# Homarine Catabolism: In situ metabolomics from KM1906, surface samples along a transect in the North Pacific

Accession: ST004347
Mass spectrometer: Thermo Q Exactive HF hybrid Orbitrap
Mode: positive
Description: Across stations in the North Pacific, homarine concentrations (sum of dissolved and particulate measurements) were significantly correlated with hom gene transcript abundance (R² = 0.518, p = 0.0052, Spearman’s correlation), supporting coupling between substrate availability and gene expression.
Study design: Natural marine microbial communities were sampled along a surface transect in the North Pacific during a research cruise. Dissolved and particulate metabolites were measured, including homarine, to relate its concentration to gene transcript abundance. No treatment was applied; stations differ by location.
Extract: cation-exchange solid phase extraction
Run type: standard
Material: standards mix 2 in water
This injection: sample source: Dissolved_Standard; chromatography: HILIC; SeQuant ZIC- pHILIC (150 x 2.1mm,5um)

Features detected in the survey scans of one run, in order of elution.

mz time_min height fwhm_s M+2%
195.084 2.24 8.4e4 7 -
292.176 2.24 6.4e4 5 -
343.202 2.24 5.9e4 9 -
256.166 2.24 3.3e4 11 -
106.053 2.24 3.2e4 17 -
358.112 2.26 1.7e5 4 -
156.102 2.26 1.7e5 4 -
260.150 2.26 1.6e5 4 -
258.134 2.26 1.5e5 5 -
230.103 2.26 1.3e5 4 -
273.103 2.26 1.3e5 6 -
149.060 2.26 1.1e5 6 -
229.048 2.26 1.1e5 4 -
168.123 2.26 1.1e5 4 -
146.081 2.26 1.1e5 5 -
381.188 2.26 1.1e5 4 -
321.124 2.26 6.9e4 8 -
233.113 2.26 6.7e4 4 -
216.123 2.26 5.5e4 8 -
169.086 2.26 5.5e4 4 -
335.103 2.26 5.4e4 5 -
418.205 2.27 1.5e5 5 -
526.177 2.27 1.3e5 5 -
344.085 2.27 1.2e5 5 -
313.097 2.27 8.5e4 4 -
155.012 2.27 8.0e4 6 -
244.118 2.27 7.8e4 6 -
231.123 2.27 7.2e4 4 -
82.066 2.27 7.2e4 13 -
89.071 2.27 6.1e4 10 -
152.071 2.27 5.0e4 5 -
159.031 2.27 4.3e4 15 -
108.045 2.27 4.0e4 6 -
115.965 2.27 3.6e4 16 -
264.192 2.29 1.6e5 9 -
433.253 2.29 1.5e5 4 -
76.076 2.29 1.3e5 4 -
244.095 2.29 1.0e5 4 -
227.307 2.29 8.4e4 11 -
226.054 2.29 7.6e4 6 -
248.164 2.29 6.9e4 4 -
73.077 2.29 5.6e4 14 -
182.191 2.29 4.1e4 7 -
131.163 2.29 3.6e4 19 -
141.114 2.30 1.3e5 122 -
211.146 2.30 9.6e4 6 -
271.275 2.30 7.8e4 30 -
205.372 2.30 7.4e4 16 -
206.910 2.30 6.7e4 13 -
195.088 2.30 6.2e4 5 -
82.053 2.30 3.7e4 25 -
225.207 2.32 1.8e5 28 -
229.069 2.32 1.6e5 13 -
315.301 2.32 9.0e4 12 -
235.055 2.32 6.5e4 14 -
227.032 2.32 6.2e4 14 -
233.040 2.33 9.7e4 14 -
309.116 2.33 7.0e4 9 -
230.248 2.35 1.4e5 17 -
128.954 2.35 1.2e5 10 -
76.076 2.35 1.1e5 14 -
360.019 2.35 1.1e5 21 -
119.036 2.35 1.1e5 17 -
511.181 2.35 9.2e4 5 -
172.116 2.35 8.9e4 54 -
329.280 2.35 8.7e4 22 -
162.059 2.35 8.0e4 9 -
89.071 2.35 6.5e4 4 -
99.056 2.35 6.5e4 10 -
215.088 2.35 5.9e4 11 -
171.121 2.36 8.7e4 9 -
339.124 2.36 5.1e4 8 -
64.017 2.36 4.9e4 33 -
87.056 2.36 4.5e4 15 -
151.062 2.38 1.8e5 16 -
214.984 2.38 1.0e5 4 -
268.015 2.38 9.5e4 50 -
105.074 2.38 9.3e4 26 -
137.059 2.38 7.3e4 20 -
165.991 2.38 6.5e4 22 -
110.072 2.38 5.5e4 13 -
275.119 2.38 4.2e4 4 -
123.055 2.41 1.4e5 3 -
111.056 2.41 5.0e4 7 -
199.181 2.41 4.4e4 32 -
355.935 2.42 1.4e5 211 -
89.071 2.42 8.1e4 4 -
105.034 2.42 5.3e4 7 -
144.139 2.42 4.9e4 8 -
178.123 2.42 4.3e4 20 -
237.153 2.42 4.1e4 13 -
124.040 2.42 3.5e4 8 -
145.097 2.42 3.5e4 7 -
548.078 2.44 1.6e5 31 -
103.956 2.44 1.4e5 26 -
217.107 2.44 6.7e4 28 -
105.954 2.44 5.7e4 21 -
119.090 2.44 5.6e4 34 -
101.072 2.44 5.1e4 44 -
130.967 2.44 5.0e4 21 -
